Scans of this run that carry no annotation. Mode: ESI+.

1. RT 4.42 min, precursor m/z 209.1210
105.072 0.21
107.048 0.07
107.087 0.12
109.029 0.10
109.068 0.15
116.063 0.08
121.067 0.31
121.104 0.10
123.084 0.08
126.952 0.07
127.124 0.64
128.132 0.07
128.953 0.11
131.087 0.42
135.076 0.06
149.097 0.33
149.103 0.14
159.086 0.07
161.063 0.13
165.056 0.11
165.094 0.20
166.100 1.00
167.099 0.09
167.109 0.13
176.052 0.10
177.092 0.06
194.057 0.12
209.121 0.17

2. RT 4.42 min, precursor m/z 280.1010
119.039 0.05
121.029 0.03
121.067 0.11
131.051 0.03
132.049 0.03
136.064 1.00
144.048 0.02
146.064 0.03
158.064 0.19
159.071 0.06
217.068 0.03
217.089 0.02
233.089 0.07
234.095 0.08
250.090 0.10
251.098 0.07
262.092 0.27
263.096 0.04

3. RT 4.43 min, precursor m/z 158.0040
102.015 0.16
102.032 0.04
102.037 0.16
105.073 0.02
106.994 1.00
107.994 0.02
110.022 0.17
111.023 0.10
111.987 0.03
112.022 0.06
113.966 0.04
116.979 0.08
119.034 0.02
120.025 0.16
125.004 0.05
125.990 0.11
128.949 0.03
128.955 0.05
130.010 0.12
131.084 0.03
136.056 0.03
136.064 0.11
141.962 0.07
143.043 0.05
149.097 0.02
158.005 0.22

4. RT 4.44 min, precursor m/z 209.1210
107.053 0.03
109.065 0.03
115.053 0.04
117.069 0.04
120.058 0.05
121.006 0.03
121.066 0.05
123.046 0.05
123.081 0.11
123.087 0.05
124.088 0.03
127.124 0.05
131.088 0.05
133.947 0.03
136.067 0.12
137.064 0.05
137.095 0.02
137.982 0.03
138.069 0.03
151.075 0.07
152.085 0.08
161.059 0.03
162.063 0.03
165.055 0.12
165.092 1.00
166.096 0.40
167.102 0.06
176.051 0.03

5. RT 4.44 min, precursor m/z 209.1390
102.054 0.11
103.056 0.06
105.029 0.06
105.067 0.06
105.074 0.09
107.048 0.13
107.088 0.06
108.057 0.16
109.058 0.07
109.064 0.07
110.073 0.09
115.057 0.07
116.065 0.08
117.065 0.10
119.050 0.10
119.084 0.11
123.085 0.33
124.095 0.06
128.059 0.06
145.064 0.06
157.057 0.08
157.099 0.07
165.091 1.00
166.098 0.20
167.096 0.06
176.044 0.07
176.053 0.07
187.057 0.13

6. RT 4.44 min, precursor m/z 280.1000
136.061 1.00
239.050 0.06
257.063 0.02
280.096 0.85

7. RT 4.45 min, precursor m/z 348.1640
102.014 0.15
102.036 0.24
106.993 0.04
110.021 0.21
111.023 0.15
112.018 0.06
118.068 0.04
120.026 0.23
125.987 0.13
128.952 0.09
130.009 0.10
130.967 0.03
136.063 1.00
137.065 0.03
143.041 0.05
158.002 0.13

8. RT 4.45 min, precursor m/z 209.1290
109.066 0.13
125.987 0.51
128.948 0.34
128.953 0.43
149.097 0.11
161.076 0.09
163.115 0.09
165.094 0.20
166.102 1.00
167.011 0.10
167.104 0.12
167.113 0.20
169.979 0.20
169.986 0.20
170.988 0.09
177.090 0.11
177.098 0.11
191.068 0.10
191.075 0.12
191.109 0.19
193.125 0.13

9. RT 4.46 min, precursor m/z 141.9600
100.962 0.08
102.014 1.00
102.957 0.07
105.072 0.08
115.061 0.05
117.073 0.12
120.026 0.59
120.966 0.04
121.021 0.04
121.029 0.11
123.046 0.05
124.056 0.05
125.991 0.08
129.071 0.08
129.982 0.05
131.090 0.05
136.081 0.04

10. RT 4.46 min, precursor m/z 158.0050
102.040 0.22
106.048 0.10
108.926 0.08
109.058 0.08
110.019 0.07
111.982 0.07
112.115 0.08
117.973 0.08
121.104 0.08
124.943 0.10
126.028 0.07
127.027 0.08
136.065 1.00
136.093 0.11
137.051 0.13
137.066 0.10
139.156 0.09
146.942 0.08
147.851 0.08
151.048 0.09

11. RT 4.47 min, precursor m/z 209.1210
121.106 0.01
125.989 0.03
126.993 0.01
128.955 0.04
146.965 0.01
153.054 0.01
166.103 0.03
167.113 0.01
169.984 0.02
170.990 0.01
172.044 0.01
177.090 0.01
181.128 0.01
191.110 0.01
209.124 1.00

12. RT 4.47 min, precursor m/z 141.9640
100.957 0.17
102.015 0.89
102.021 0.40
102.067 0.07
104.054 0.06
115.057 0.17
119.038 0.06
120.024 0.59
120.030 1.00
121.034 0.05
128.069 0.19
131.089 0.06
131.984 0.05
134.046 0.07

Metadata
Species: Fungi
MS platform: Xevo G2-S QTof
Sample: extract: ethyl acetate, C18 solid phase extraction; method: reverse phase C18, positive ESI, Xevo G2-S QTof; material: fungal culture extract; medium: solid medium
Dataset: Metabolomic data of fungi from the Brazilian Amazon
